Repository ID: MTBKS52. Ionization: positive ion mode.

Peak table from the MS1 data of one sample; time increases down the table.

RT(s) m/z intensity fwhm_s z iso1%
164 111.021 1.4e1 6 - -
164 264.963 2.9e1 4 - -
164 132.105 1.6e1 4 - -
165 281.144 5.3e1 3 - -
165 279.122 4.7e1 3 - -
166 516.199 3.2e1 4 - -
167 159.032 3.7e1 3 - -
169 128.954 3.7e1 13 - -
170 346.184 1.7e1 3 - -
171 259.034 4.9e1 4 - -
171 132.107 3.1e1 4 - -
172 189.121 4.1e1 4 - -
174 231.166 5.3e1 3 - -
174 141.963 4.5e1 31 - -
175 113.969 5.1e1 21 - -
175 186.957 1.9e1 7 - -
175 111.020 1.8e1 5 - -
175 128.957 3.3e1 7 - -
175 470.119 1.5e1 4 - -
176 135.104 5.9e1 3 - -
176 350.048 7.8e1 3 - -
176 342.200 6.5e1 4 - -
176 328.184 2.0e1 4 - -
176 130.009 1.9e1 6 - -
178 229.153 2.9e1 4 - -
178 359.207 2.7e1 5 - -
179 158.004 3.7e1 14 - -
181 130.971 4.8e1 25 - -
181 111.025 2.2e1 9 - -
182 158.001 3.1e1 3 - -
183 302.192 3.5e1 4 - -
183 128.954 3.6e1 10 - -
185 916.134 1.8e1 2 - -
185 111.986 1.6e1 4 - -
186 113.968 5.5e1 21 - -
187 318.151 1.8e1 2 - -
188 229.149 6.8e1 7 - -
188 348.159 1.9e1 3 - -
189 700.100 2.2e1 3 - -
189 887.151 1.4e1 3 - -
189 111.021 2.3e1 4 - -
190 186.954 2.9e1 4 - -
190 171.108 1.5e1 3 - -
190 130.011 1.5e1 16 - -
191 223.106 3.3e1 3 - -
192 206.099 5.2e1 3 - -
192 413.116 7.8e1 3 - -
192 111.026 1.8e1 7 - -
193 130.969 4.2e1 7 - -
193 353.069 4.2e1 2 - -
194 406.106 2.8e1 4 - -
194 389.217 1.3e1 5 - -
195 599.124 2.5e1 4 - -
197 102.015 1.9e1 11 - -
199 111.024 1.7e1 6 - -
199 186.956 2.8e1 5 - -
199 513.021 1.6e1 2 - -
200 113.970 5.0e1 7 - -
200 265.144 5.4e1 4 - -
200 261.139 3.3e1 4 - -
201 757.151 6.8e1 3 - -
201 595.114 2.7e1 5 - -
201 169.976 1.3e1 8 - -
201 209.151 3.8e1 3 - -
201 130.012 1.6e1 5 - -
201 145.934 1.3e1 3 - -
202 110.022 1.3e1 5 - -
203 599.124 6.0e1 6 - -
203 128.955 4.3e1 23 - -
203 158.004 3.3e1 15 - -
203 114.094 3.3e1 4 - -
203 186.957 2.6e1 8 - -
203 524.694 1.4e1 3 - -
204 389.218 5.1e1 3 - -
204 743.160 2.5e1 5 - -
204 111.023 2.3e1 19 - -
205 145.084 2.7e1 6 - -
205 472.200 2.0e1 5 - -
206 114.970 1.4e1 4 - -
209 113.966 4.8e1 18 - -
210 583.119 7.2e1 4 - -
210 158.004 3.1e1 3 - -
210 158.960 6.9e1 5 - -
211 141.960 3.9e1 22 - -
211 131.073 2.0e1 3 - -
213 457.079 7.9e1 4 - -
213 334.022 5.7e1 3 - -
213 363.087 5.5e1 3 - -
213 117.095 5.0e1 3 - -
213 163.094 3.4e1 3 - -
213 743.148 2.1e1 4 - -
214 436.157 6.0e1 4 - -
215 295.114 2.4e1 3 - -
216 147.046 1.5e1 4 - -
216 114.973 1.3e1 14 - -
216 693.029 7.3e1 4 - -
216 338.531 2.3e1 3 - -
216 636.030 1.9e1 4 - -
217 582.642 5.6e1 4 - -
217 1215.097 4.2e1 2 - -
217 1164.236 1.5e1 2 - -
217 579.089 6.4e1 3 - -
219 177.052 4.8e1 3 - -
220 467.089 3.5e1 4 - -
220 158.003 3.1e1 11 - -
220 130.011 1.5e1 7 - -
221 611.120 5.9e1 4 - -
221 113.968 4.7e1 9 - -
221 163.038 2.3e1 3 - -
222 274.982 2.1e1 3 - -
222 102.017 1.3e1 5 - -
222 243.040 6.6e1 3 - -
222 263.133 4.8e1 2 - -
222 773.156 4.3e1 5 - -
223 401.139 7.3e1 4 - -
223 186.951 2.4e1 6 - -
223 203.969 2.0e1 3 - -
223 616.229 1.8e1 4 - -
224 732.814 5.3e1 2 - -
224 158.001 2.8e1 4 - -
225 111.026 2.2e1 4 - -
225 111.982 1.5e1 4 - -
226 130.972 3.9e1 4 - -
226 668.303 1.5e1 5 - -
226 409.162 2.1e1 2 - -
227 433.083 1.7e1 4 - -
227 682.026 1.5e1 6 - -
227 603.091 7.5e1 6 - -
227 1185.175 3.9e1 5 - -
228 1796.193 5.8e1 2 - -
228 406.148 5.5e1 4 - -
228 1794.171 5.5e1 4 - -
228 1757.260 2.3e1 3 - -
228 1766.225 1.7e1 3 - -
228 332.197 1.6e1 2 - -
228 1774.276 3.4e1 4 - -
228 609.064 3.3e1 4 - -
229 607.557 7.6e1 5 2 119
229 680.011 5.6e1 4 - -
229 585.614 5.0e1 5 - -
229 681.022 6.0e1 3 - -
230 406.139 7.5e1 3 - -
230 727.157 7.7e1 3 - -
230 207.060 3.2e1 2 - -
230 102.020 1.3e1 6 - -
231 634.018 5.9e1 5 - -
231 924.566 2.0e1 4 - -
231 130.968 3.3e1 5 - -
231 988.239 1.4e1 3 - -
232 583.320 6.7e1 4 - -
232 604.082 2.7e1 4 - -
232 620.056 1.5e1 4 - -
233 587.088 5.9e1 6 - -
233 1182.111 6.2e1 2 - -
234 486.227 5.1e1 3 - -
234 724.042 1.3e1 4 - -
235 1228.120 3.0e1 3 - -
236 633.101 7.9e1 3 1 38
236 627.106 5.6e1 3 - -
236 649.076 3.3e1 4 - -
236 544.997 3.2e1 3 - -
236 1243.154 2.6e1 2 - -
236 1885.213 2.3e1 2 - -
236 401.141 3.4e1 3 - -
237 595.130 3.9e1 4 - -
237 179.073 2.7e1 3 - -
238 758.155 6.2e1 4 - -
238 177.050 1.5e1 4 - -
238 640.225 6.4e1 4 - -
239 422.137 7.7e1 2 - -
239 141.961 3.1e1 11 - -
239 158.005 3.3e1 11 - -
240 128.954 4.0e1 10 - -
240 111.023 3.0e1 12 - -
240 113.968 4.9e1 10 1 17
240 130.970 4.5e1 7 - -
242 416.210 2.3e1 2 - -
243 272.103 5.2e1 2 - -
244 1750.229 2.9e1 3 - -
245 1153.156 5.1e1 4 - -
245 1715.285 2.9e1 4 - -
245 572.048 2.5e1 3 - -
245 619.028 5.2e1 6 - -
246 665.027 5.3e1 6 - -
247 582.117 1.4e1 4 - -
247 322.162 7.6e1 4 - -
248 141.959 2.3e1 6 - -
248 465.080 1.9e1 3 - -
248 113.968 4.5e1 10 - -
248 159.101 3.4e1 4 - -
248 625.126 2.1e1 5 - -
249 603.066 4.3e1 13 - -
249 111.025 2.2e1 11 - -
249 565.667 4.7e1 6 - -
250 1151.175 7.5e1 4 1 68
250 529.082 3.6e1 4 - -
250 1167.154 2.7e1 5 - -
250 584.087 2.3e1 6 - -
250 572.738 1.4e1 3 - -
250 618.517 1.4e1 3 - -
250 664.022 6.6e1 6 - -
250 619.026 5.8e1 5 1 46
250 330.540 3.3e1 5 - -
250 310.023 2.7e1 10 - -
251 588.102 4.2e1 6 - -
251 1181.113 1.6e1 3 - -
251 900.083 1.5e1 5 - -
252 606.570 1.3e1 3 - -
253 577.117 3.4e1 4 - -
253 1213.137 2.9e1 4 - -
253 1723.331 2.2e1 3 - -
253 186.960 1.6e1 3 - -
253 1159.234 3.0e1 3 - -
254 581.109 3.0e1 4 - -
255 462.090 6.1e1 3 - -
255 158.962 7.3e1 12 - -
255 235.624 3.6e1 2 - -
256 757.147 4.7e1 5 - -
256 604.083 1.4e1 3 - -
257 415.087 1.8e1 3 - -
257 1840.199 1.8e1 2 - -
257 1211.193 7.6e1 4 - -
257 1836.216 5.9e1 3 - -
257 1247.129 2.2e1 4 - -
257 690.030 2.1e1 4 - -
258 1213.171 6.6e1 4 - -
258 619.080 5.0e1 4 - -
258 714.187 1.3e1 4 - -
258 633.071 4.3e1 4 - -
258 653.054 1.5e1 3 - -
259 435.201 2.2e1 4 - -
260 128.952 4.0e1 3 - -
261 158.962 7.3e1 5 - -
261 141.961 3.1e1 8 - -
261 130.969 4.2e1 17 - -
261 737.084 4.2e1 4 - -
261 608.916 2.2e1 5 - -
262 186.954 2.9e1 4 - -
262 111.022 2.9e1 5 - -
262 742.155 2.8e1 4 - -
262 115.971 1.5e1 5 - -
263 799.076 6.0e1 2 - -
263 472.001 3.3e1 3 - -
263 578.110 2.0e1 6 - -
263 327.143 2.9e1 3 - -
263 102.018 1.9e1 6 - -
264 771.150 4.6e1 2 - -
265 1304.144 6.2e1 2 1 64
265 625.881 5.1e1 3 - -
265 484.220 4.1e1 3 - -
265 559.015 2.1e1 4 - -
266 373.224 5.2e1 4 - -
266 340.036 2.2e1 4 - -
266 819.126 1.8e1 4 - -
266 801.144 1.5e1 4 - -
267 635.021 1.8e1 3 - -
267 575.129 7.5e1 3 - -
267 538.129 3.9e1 4 - -
267 804.707 2.9e1 3 - -
267 155.035 1.9e1 6 - -
269 611.119 7.5e1 15 - -
269 736.689 4.1e1 3 3 179
269 209.077 2.5e1 5 - -
269 127.044 1.7e1 3 - -
270 771.150 4.4e1 3 - -
270 772.166 3.0e1 3 - -
270 802.141 2.8e1 2 - -
271 113.969 5.2e1 13 - -
271 801.162 3.6e1 3 - -
273 128.957 4.1e1 5 - -
273 415.076 3.8e1 3 - -
273 186.955 3.0e1 8 - -
274 158.002 3.2e1 12 - -
275 112.018 1.8e1 11 - -
275 130.970 5.2e1 28 - -
275 302.199 4.0e1 3 - -
275 610.136 3.5e1 5 - -
275 788.171 2.3e1 3 - -
277 461.739 4.3e1 3 - -
277 143.115 1.4e1 5 - -
277 223.130 5.1e1 2 - -
277 107.072 2.0e1 4 - -
278 578.122 4.5e1 6 - -
278 113.967 4.1e1 7 - -
278 141.962 3.6e1 24 - -
279 193.083 5.0e1 3 - -
279 612.133 2.4e1 5 - -
279 538.191 5.7e1 3 - -
279 111.025 3.0e1 8 - -
279 612.118 2.3e1 5 - -
280 610.110 7.3e1 3 - -
280 594.119 6.5e1 6 - -
281 469.078 4.1e1 5 - -
281 374.993 3.5e1 4 - -
282 331.142 5.0e1 3 - -
282 915.145 2.7e1 3 - -
282 318.170 2.6e1 3 - -
282 578.116 5.1e1 4 - -
282 485.062 1.5e1 3 - -
283 597.140 2.7e1 6 - -
285 656.121 4.5e1 3 - -
286 640.109 6.0e1 2 - -
286 625.137 5.6e1 4 - -
287 128.953 4.0e1 4 - -
287 186.955 3.9e1 9 - -
287 115.963 1.5e1 2 - -
288 578.125 7.5e1 7 - -
288 112.022 1.6e1 5 - -
288 102.019 1.5e1 4 - -
288 626.138 1.4e1 5 - -
288 158.001 3.3e1 16 - -
289 767.233 2.6e1 5 - -
289 111.991 1.8e1 10 - -
289 130.012 1.6e1 7 - -
291 177.052 4.9e1 5 - -
291 678.035 1.9e1 4 - -
292 763.120 3.5e1 3 - -
292 495.117 3.2e1 3 - -
292 914.030 1.5e1 4 - -
293 810.088 2.3e1 2 - -
293 793.129 7.4e1 5 - -
293 649.035 3.6e1 4 - -
293 158.006 2.7e1 6 - -
293 102.017 1.6e1 3 - -
294 563.029 1.4e1 3 - -
295 641.147 2.6e1 4 - -
295 697.109 2.5e1 3 - -
295 851.184 1.7e1 2 - -
296 597.117 2.0e1 4 - -
296 706.246 1.4e1 6 - -
297 128.957 4.7e1 5 - -
297 667.109 2.9e1 3 - -
297 273.158 1.6e1 4 - -
297 102.020 1.5e1 4 - -
298 130.010 1.5e1 7 - -
298 355.098 4.7e1 3 - -
298 158.004 3.3e1 7 - -
299 182.190 7.8e1 4 - -
299 621.128 1.7e1 3 - -
299 624.216 1.7e1 7 - -
299 186.950 2.7e1 7 - -
299 112.020 1.6e1 3 - -
300 671.141 7.7e1 4 - -
300 113.968 6.2e1 37 - -
302 569.275 6.6e1 3 2 63
302 701.115 7.3e1 3 1 53
302 787.151 1.5e1 4 - -
303 130.013 1.7e1 5 - -
304 130.970 5.2e1 39 - -
305 615.046 1.3e1 2 - -
305 559.104 3.8e1 2 - -
305 594.227 1.9e1 3 - -
306 127.046 6.7e1 5 - -
306 163.062 6.7e1 3 - -
306 478.086 6.6e1 3 - -
306 479.090 5.6e1 3 - -
306 145.051 4.7e1 3 - -
307 127.042 5.5e1 4 - -
307 289.081 5.0e1 5 - -
308 552.215 5.3e1 5 - -
308 158.005 3.1e1 3 - -
308 597.141 2.8e1 7 - -
308 102.018 2.2e1 11 - -
308 415.266 1.6e1 4 - -
308 111.023 4.1e1 28 - -
308 570.137 4.1e1 5 - -
308 875.195 3.4e1 3 - -
309 141.962 3.6e1 9 - -
309 111.988 1.6e1 12 - -
310 655.136 4.5e1 6 - -
310 655.124 4.2e1 6 - -
310 588.281 3.2e1 4 - -
311 128.954 4.5e1 12 - -
312 578.098 1.8e1 5 - -
312 378.211 1.6e1 4 - -
312 451.123 2.2e1 4 - -
313 477.253 4.8e1 3 - -
313 311.113 1.8e1 3 - -
314 449.076 2.7e1 4 - -
314 191.136 1.9e1 3 - -
314 123.046 3.3e1 3 - -
314 209.150 2.5e1 3 - -
314 742.173 1.5e1 4 - -
315 105.037 4.2e1 3 - -
316 534.218 2.4e1 4 - -
318 1007.157 5.0e1 3 - -
318 496.647 3.5e1 3 - -
318 593.015 2.1e1 3 - -
318 522.216 6.9e1 4 1 28
318 1009.125 5.6e1 2 - -
318 1017.180 2.7e1 5 - -
318 1500.180 2.5e1 2 1 84
318 605.043 1.5e1 5 - -
318 1038.586 1.5e1 3 - -
319 509.101 2.6e1 6 - -
319 757.131 2.4e1 3 - -
319 415.133 2.2e1 3 - -
319 546.012 2.0e1 3 - -
319 330.060 1.8e1 4 - -
320 565.114 2.5e1 5 - -
